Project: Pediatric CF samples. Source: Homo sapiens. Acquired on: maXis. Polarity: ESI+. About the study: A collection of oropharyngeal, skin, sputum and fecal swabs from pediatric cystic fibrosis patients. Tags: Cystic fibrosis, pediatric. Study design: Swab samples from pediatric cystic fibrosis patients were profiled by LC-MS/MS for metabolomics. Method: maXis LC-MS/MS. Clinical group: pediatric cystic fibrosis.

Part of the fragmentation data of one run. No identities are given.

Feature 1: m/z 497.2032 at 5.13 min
(259.0933 1000) (260.0983 172) (261.1083 776) (377.1476 47) (437.1788 72) (497.1967 81)

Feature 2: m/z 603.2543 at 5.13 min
(259.0904 151) (260.0941 64) (261.1095 242) (365.1360 1000) (366.1387 153)

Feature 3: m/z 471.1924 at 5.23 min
(105.0356 63) (107.0482 71) (188.0787 42) (199.0751 40) (231.0671 55) (233.0793 330)
(245.0666 86) (259.0949 91) (261.1085 1000) (262.1116 182) (263.0850 72) (267.0835 41)
(285.0587 50) (285.0986 66) (301.0880 51) (320.1565 51) (337.1069 50) (339.1256 47)
(357.1357 122)

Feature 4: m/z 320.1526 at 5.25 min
(107.0489 1000) (108.0539 100) (133.0639 74) (147.0796 130) (161.0615 156) (170.0674 283)
(179.0719 89) (188.0760 57) (189.1279 92) (231.0676 205) (233.0821 90) (249.0793 185)
(251.0950 172) (267.0883 265) (268.0948 65) (269.0952 54) (285.1010 44) (287.1147 93)
(295.0838 40)

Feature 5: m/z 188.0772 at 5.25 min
(79.0567 48) (89.0406 48) (107.0487 1000) (121.0664 79) (145.0684 152) (147.0796 102)
(163.0045 89) (163.9740 43) (170.0635 66) (175.0062 45) (181.0172 95)

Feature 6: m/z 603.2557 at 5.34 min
(107.0497 41) (261.1079 333) (263.1678 40) (337.1022 135) (365.1353 1000) (366.1378 320)
(367.1145 96)

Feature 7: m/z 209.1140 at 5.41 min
(77.0484 66) (103.0481 102) (105.0348 1000) (105.0597 89) (105.0773 98) (106.0358 83)
(110.0687 70) (133.9772 82) (138.0908 61) (143.0813 62) (147.9826 61) (148.0883 126)
(150.0695 149) (164.0672 74) (194.0724 92)

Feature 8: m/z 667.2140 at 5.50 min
(227.1380 57) (337.1033 471) (338.1056 72) (353.0974 1000) (354.1006 197) (549.2325 47)
(609.2534 120)

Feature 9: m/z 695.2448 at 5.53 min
(353.0989 960) (354.1032 156) (365.1342 1000) (366.1395 199) (367.1393 43)

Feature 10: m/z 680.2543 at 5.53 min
(337.1026 317) (338.1066 53) (353.0981 1000) (354.1007 97) (365.1356 598) (366.1381 92)

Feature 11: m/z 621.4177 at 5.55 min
(149.0611 26) (151.0702 19) (155.0670 16) (255.1639 17) (263.1130 17) (277.0522 18)
(279.1293 23) (304.1657 24) (305.0981 17) (307.1643 22) (309.0979 19) (309.1404 17)
(315.1263 19) (328.9135 17) (330.1945 26) (337.1067 32) (338.1015 16) (341.1626 19)
(348.9922 22) (353.0937 130) (354.1043 24) (365.1340 36) (368.9802 20) (432.0165 23)
(441.1573 23) (487.0630 17) (524.8831 16) (621.4168 1000)

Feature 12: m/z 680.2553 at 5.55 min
(337.1048 444) (338.1075 101) (353.0979 317) (365.1342 1000) (366.1375 214) (367.1413 53)

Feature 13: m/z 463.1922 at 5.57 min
(117.0687 72) (143.0686 64) (145.0594 71) (147.0432 59) (163.0743 116) (165.0879 58)
(173.1107 91) (175.0780 76) (183.0993 57) (208.0969 69) (213.0688 70) (215.0245 73)
(220.0924 109) (231.1682 62) (267.1607 76) (280.8802 74) (284.9885 64) (302.9285 58)
(314.9141 58) (337.1032 92) (347.1114 343) (348.1056 83) (351.9673 77) (352.9081 60)
(423.0542 61) (430.9894 66) (461.2846 60) (463.1927 1000)

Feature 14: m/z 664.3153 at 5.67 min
(89.0604 75) (107.0883 70) (117.0752 80) (187.1109 109) (227.1407 173) (269.1389 61)
(287.1669 138) (319.2199 93) (321.0449 71) (321.1982 68) (333.1158 65) (337.1035 1000)
(338.0983 119) (347.1506 64) (349.1579 67) (351.2108 103) (353.0968 409) (365.1330 238)
(365.1710 63) (374.1332 65) (407.2035 100) (419.1507 63) (420.9901 72) (437.0663 69)
(457.2515 63) (467.2203 63) (490.6880 74) (544.8996 69)

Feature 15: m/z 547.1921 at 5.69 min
(233.0765 155) (261.1092 75) (337.1035 1000) (338.1044 283)

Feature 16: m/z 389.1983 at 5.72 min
(95.0843 116) (126.9724 115) (142.9419 129) (162.9919 128) (182.0303 223) (183.0291 132)
(195.0401 106) (201.0392 210) (207.0682 131) (208.9969 105) (210.0615 201) (219.0265 116)
(219.0568 483) (225.0621 184) (237.0653 1000) (243.0827 118) (261.0973 218) (265.0585 351)
(279.1082 158) (285.1036 433) (303.1147 186) (307.0007 151) (321.1202 786) (322.1264 152)
(339.1323 108) (353.2083 100) (363.0504 189) (387.2390 107)

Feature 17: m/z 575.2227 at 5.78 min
(233.0744 69) (261.1071 576) (262.1118 41) (337.1032 1000) (337.1885 44) (338.1077 175)
(365.1330 469) (366.1430 84)

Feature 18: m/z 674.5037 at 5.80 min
(105.0334 73) (117.0693 71) (117.0945 70) (142.9382 67) (149.0584 312) (163.0728 299)
(175.1358 71) (221.1382 78) (224.8776 75) (233.1843 73) (253.1650 108) (265.0143 72)
(285.1410 81) (288.9212 74) (309.2342 73) (315.1320 67) (331.2201 78) (337.1008 269)
(352.1790 76) (353.1626 77) (359.1405 94) (365.1329 1000) (384.1059 76) (411.1998 67)
(415.2532 111) (438.2046 68) (544.1918 81) (672.3157 78)

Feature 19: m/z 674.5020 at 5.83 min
(109.0329 100) (113.0692 123) (117.0634 96) (117.0927 150) (118.0931 141) (149.0627 144)
(163.0751 300) (163.1473 117) (164.0809 101) (190.1316 96) (205.1254 98) (211.1123 90)
(233.1751 176) (254.1568 90) (261.1199 86) (264.1296 90) (300.8377 100) (333.2015 85)
(335.2167 161) (337.1032 850) (359.1474 178) (365.1342 1000) (366.1503 124) (368.8284 89)
(394.2232 97) (558.8635 85) (622.0234 86) (658.9661 103)

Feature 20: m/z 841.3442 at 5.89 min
(109.0644 48) (130.0726 45) (141.0864 44) (163.0943 48) (184.1237 43) (233.0757 73)
(237.1569 81) (261.1260 52) (267.1567 47) (295.1449 45) (319.1488 52) (337.1109 47)
(365.1280 48) (417.2273 53) (448.9412 47) (453.3421 43) (454.3013 49) (471.7499 61)
(488.3110 43) (499.2186 45) (537.2875 57) (592.0662 68) (721.3025 92) (745.3237 66)
(781.3343 314) (782.3326 113) (798.3140 45) (841.3435 1000)

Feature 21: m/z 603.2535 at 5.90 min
(149.0959 50) (189.1134 88) (227.1216 56) (243.0986 45) (259.1408 40) (261.1090 222)
(291.1919 85) (292.1971 45) (293.1833 47) (337.1026 211) (337.3040 45) (338.1046 115)
(365.1339 1000) (366.1376 205) (379.2299 42)

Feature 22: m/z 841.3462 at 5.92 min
(165.1290 31) (171.1069 42) (177.0928 27) (191.1096 52) (216.1306 31) (233.0752 36)
(247.1337 37) (251.1559 28) (261.1051 28) (279.1766 52) (284.8752 30) (337.0992 77)
(339.2006 37) (340.1941 52) (345.1736 30) (411.2397 31) (455.2296 43) (500.0108 28)
(514.3121 29) (561.3024 28) (613.9761 29) (617.1342 30) (639.7332 27) (642.4097 28)
(721.3146 114) (781.3214 280) (782.3262 53) (841.3463 1000)

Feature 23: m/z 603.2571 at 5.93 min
(135.0796 62) (163.1128 44) (165.1339 40) (243.1216 45) (261.1100 196) (262.1102 94)
(271.1051 48) (277.0724 42) (291.1975 74) (293.2050 45) (307.0891 88) (337.1007 142)
(365.1353 1000) (366.1429 186) (367.1335 74) (368.2493 42)

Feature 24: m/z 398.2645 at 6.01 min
(95.0864 150) (105.0340 1000) (105.0682 148) (107.0820 169) (109.0302 153) (133.1067 170)
(139.0409 144) (141.0243 169) (145.0631 166) (149.0629 269) (159.0421 128) (160.9969 192)
(175.1108 136) (176.0437 142) (178.9991 196) (197.0131 530) (200.0524 171) (213.0914 204)
(215.0248 489) (223.0484 156) (225.1200 131) (233.0322 174) (251.1121 157) (264.2691 165)
(282.2743 166) (285.0604 230) (333.1441 130) (333.2446 150)

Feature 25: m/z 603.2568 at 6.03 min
(97.0663 61) (127.0783 42) (145.0181 42) (165.0898 41) (167.0738 61) (181.1004 48)
(213.0919 46) (229.0786 41) (243.1212 44) (261.1095 339) (337.1065 99) (352.1148 48)
(365.1346 1000) (366.0991 62) (366.1401 211) (400.2082 41) (405.0686 41) (414.2131 57)
(503.2288 40) (533.3138 79) (565.3546 42) (574.0671 41) (601.3781 48)

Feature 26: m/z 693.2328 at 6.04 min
(149.0612 49) (309.0348 41) (337.1059 1000) (338.1073 203) (339.1051 65) (365.1336 236)
(366.1609 40) (378.2531 41) (379.1145 272) (379.1694 54) (380.1196 94)

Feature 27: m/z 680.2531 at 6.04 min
(149.0601 58) (217.0473 66) (337.1035 1000) (338.1065 169) (365.1351 931) (366.1380 189)
(369.0958 57)

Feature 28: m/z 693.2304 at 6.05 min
(337.1030 1000) (338.1053 157) (365.1395 44) (366.1389 48) (379.1128 234)

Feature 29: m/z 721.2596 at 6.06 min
(123.0419 45) (217.0782 41) (233.1452 62) (365.1342 1000) (366.0963 47) (366.1357 245)
(367.1367 53) (369.0872 82) (369.9005 41) (373.0825 53) (379.1123 241) (379.2130 41)
(380.1239 70) (380.1912 54) (406.7891 42) (434.6823 40) (462.1928 57) (475.0168 43)

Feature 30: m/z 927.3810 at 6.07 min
(131.0861 33) (183.1148 29) (187.1034 32) (249.1556 33) (277.1821 29) (291.2387 29)
(337.1067 94) (365.2263 33) (366.2059 29) (387.2899 27) (389.1976 34) (425.2218 30)
(507.3123 30) (543.7692 28) (545.1984 43) (550.8318 29) (558.7585 28) (622.9599 26)
(695.3420 28) (701.6917 32) (747.3390 38) (808.3580 29) (867.3617 104) (868.3441 26)
(869.3723 47) (923.0204 211) (924.0186 187) (927.3826 1000)

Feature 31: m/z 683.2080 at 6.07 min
(217.0458 229) (337.1035 1000) (338.1063 394) (339.1070 51) (365.1351 509) (366.1393 328)
(367.1340 66) (369.0917 187) (437.1860 71)

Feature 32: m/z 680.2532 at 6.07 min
(217.0431 58) (337.1030 761) (338.1050 109) (365.0996 272) (365.1349 1000) (366.1017 80)
(366.1398 276)

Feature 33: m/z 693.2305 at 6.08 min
(188.0990 60) (227.1281 58) (245.0748 57) (284.1223 47) (311.1769 42) (333.0955 54)
(337.1026 1000) (337.1649 54) (338.1082 155) (349.1938 46) (353.0788 55) (365.1425 227)
(365.2010 56) (379.1192 210) (379.1810 48) (381.1200 139) (382.1217 49) (426.0771 52)
(437.2048 51) (438.7971 55) (451.0168 44) (453.1824 87) (455.7888 47) (474.1077 43)
(491.7806 57) (575.0374 50) (632.1185 45) (691.3904 52)

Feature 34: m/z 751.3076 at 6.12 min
(337.1036 104) (437.1920 1000) (438.1991 266)

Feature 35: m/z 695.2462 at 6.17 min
(337.1032 249) (338.1077 52) (381.1292 1000) (382.1324 233) (383.1374 40)

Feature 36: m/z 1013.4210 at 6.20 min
(125.0617 48) (138.0688 56) (149.0921 72) (159.0813 48) (181.0976 60) (195.1102 55)
(233.0796 94) (275.1479 63) (289.1372 49) (311.1862 62) (317.2380 48) (319.1655 48)
(331.2089 50) (337.1117 200) (354.7150 47) (381.1224 161) (408.2388 61) (451.2214 46)
(487.2829 50) (512.2638 53) (571.3015 46) (643.3869 52) (659.8264 56) (775.4752 49)
(852.1632 52) (893.3918 48) (953.4022 70) (1013.4202 1000)

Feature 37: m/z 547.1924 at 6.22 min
(233.0780 106) (337.1023 1000) (338.1052 175) (339.1056 48)

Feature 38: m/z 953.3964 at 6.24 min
(135.0820 78) (149.0982 91) (160.1195 89) (161.0933 77) (197.0927 74) (233.0741 120)
(243.1317 106) (263.1147 77) (288.1689 80) (311.1153 86) (329.1303 81) (331.1938 115)
(337.0908 86) (345.1730 81) (365.1383 124) (381.1199 137) (451.2591 71) (542.2664 103)
(550.3041 90) (580.1708 105) (609.7144 85) (675.3269 81) (774.3347 73) (834.3546 73)
(893.3466 71) (893.4331 84) (951.5249 81) (953.3907 1000)

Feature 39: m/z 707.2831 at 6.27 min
(118.0683 42) (134.0848 60) (311.1220 50) (337.1037 67) (363.1164 100) (365.1342 1000)
(366.1378 364) (367.1410 124) (382.1561 42) (393.1316 47) (395.1514 136) (396.1080 53)
(453.1737 43) (574.3767 41) (707.2847 55)

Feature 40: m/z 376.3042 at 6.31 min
(102.0600 106) (105.0339 1000) (106.0403 246) (109.1024 121) (110.9779 112) (113.0616 80)
(121.0276 357) (137.0274 144) (147.9622 107) (149.0593 916) (150.0607 216) (158.9965 111)
(179.0690 248) (190.9584 119) (208.9733 104) (215.0327 99) (227.1272 121) (228.1436 93)
(235.0841 127) (249.0841 83) (275.1047 91) (287.1100 78) (305.1118 119) (312.1308 82)
(312.2840 85) (335.1412 91) (359.1357 115) (369.1774 84)

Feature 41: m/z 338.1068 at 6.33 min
(93.0691 138) (105.0329 1000) (106.9020 117) (149.0566 182) (169.9859 168) (172.9450 419)
(179.9945 100) (190.9499 119) (198.0174 149) (201.0042 156) (215.0219 116) (219.0124 364)
(220.0086 100) (240.9151 126) (285.0720 103) (294.2379 145) (303.0639 116) (336.1877 140)
(338.1064 382)

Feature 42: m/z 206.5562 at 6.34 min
(77.0384 91) (105.0334 1000) (106.0378 85) (116.9878 43) (117.0011 73) (131.0515 45)
(147.9811 105) (160.9902 508) (161.9990 59) (165.9917 183) (166.9963 40) (179.0028 594)
(180.0100 58) (184.0037 205) (197.0123 815) (197.9810 41) (199.0492 121) (202.0124 360)

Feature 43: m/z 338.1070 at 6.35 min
(105.0299 491) (106.0407 129) (108.0460 142) (133.9964 121) (149.0590 627) (164.9818 125)
(182.9947 134) (184.0101 219) (190.0937 180) (201.0092 215) (202.0076 142) (203.1459 138)
(215.0222 147) (294.1240 134) (304.0782 127) (316.0293 167) (338.1058 1000)

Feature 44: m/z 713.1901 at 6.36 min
(149.0609 48) (285.0648 46) (337.1047 51) (371.0766 49) (389.0864 65) (399.0745 1000)
(400.0781 210) (411.0553 74) (417.0841 706) (418.0889 123) (420.0650 42)

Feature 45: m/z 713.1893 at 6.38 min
(371.0827 48) (389.0894 58) (399.0739 1000) (400.0780 204) (401.0829 42) (411.0545 49)
(417.0846 711) (418.0864 116) (420.0681 56)

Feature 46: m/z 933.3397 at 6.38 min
(469.0444 50) (619.2221 1000) (620.2265 371) (621.2231 110) (637.2315 175) (638.2412 46)

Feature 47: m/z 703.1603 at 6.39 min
(389.0435 326) (390.0476 96) (391.0445 100) (407.0550 1000) (408.0596 199) (409.0532 315)
(410.0591 50)

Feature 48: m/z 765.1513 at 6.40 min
(337.1032 52) (451.0356 348) (452.0388 76) (469.0457 1000) (470.0496 179) (471.0434 70)

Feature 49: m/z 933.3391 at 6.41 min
(619.2244 1000) (620.2303 377) (621.2135 83) (637.2358 208) (638.2315 66)

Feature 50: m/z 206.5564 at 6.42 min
(77.0393 120) (78.0446 72) (105.0332 1000) (106.0368 86) (124.9904 59) (139.1324 93)
(146.9956 50) (147.0887 64) (147.9769 51) (160.9927 453) (163.0259 53) (165.9894 160)
(177.0005 52) (179.0026 499) (181.0343 47) (184.0023 276) (189.0687 44) (191.0372 59)
(197.0109 482) (199.0459 227) (201.0041 50) (202.0162 332)

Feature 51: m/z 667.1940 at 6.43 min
(149.0575 55) (337.1037 888) (338.1030 175) (339.1131 55) (351.1187 167) (353.0768 1000)
(354.0815 206) (355.0782 159) (357.2354 45) (369.1884 44) (373.2265 156) (391.2368 73)
(665.4429 105)
